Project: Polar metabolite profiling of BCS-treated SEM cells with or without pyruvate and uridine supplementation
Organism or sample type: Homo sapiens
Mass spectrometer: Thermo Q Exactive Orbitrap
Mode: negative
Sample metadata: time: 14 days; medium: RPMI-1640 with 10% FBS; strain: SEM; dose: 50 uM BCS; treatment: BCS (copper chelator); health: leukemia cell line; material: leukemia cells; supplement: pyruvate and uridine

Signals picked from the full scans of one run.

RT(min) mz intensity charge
9.95 96.977 1.3e5 -
9.95 205.160 1.2e5 -
9.95 153.991 1.1e5 -
9.95 364.037 1.1e5 -
9.95 93.019 9.7e4 -
9.95 200.174 7.8e4 -
9.95 717.066 7.4e4 -
9.95 147.023 7.3e4 -
9.95 382.049 6.0e4 -
9.95 526.039 5.7e4 -
9.98 286.050 6.2e4 -
9.98 173.118 6.1e4 -
9.98 385.015 5.9e4 -
10.00 363.034 7.5e5 -
10.00 381.045 4.6e5 -
10.00 697.054 8.5e4 -
10.00 431.077 2.1e5 1
10.00 193.035 1.3e5 -
10.00 566.114 1.3e5 1
10.00 96.009 7.5e4 -
10.00 154.996 5.5e4 -
10.03 71.014 5.5e5 -
10.03 475.066 2.1e5 1
10.03 100.987 8.4e4 -
10.03 602.135 6.6e4 -
10.05 83.014 9.3e5 -
10.05 127.999 2.4e5 -
10.05 197.979 1.3e5 -
10.05 146.982 9.6e4 -
10.05 294.179 8.7e4 -
10.05 377.017 7.2e4 -
10.05 145.087 7.0e4 -
10.05 224.028 6.4e4 -
10.05 174.013 6.1e4 -
10.05 355.052 5.7e4 -
10.07 584.124 1.6e5 1
10.08 390.036 8.9e5 -
10.08 425.003 5.6e5 -
10.08 443.013 5.2e5 1
10.08 76.970 3.3e5 -
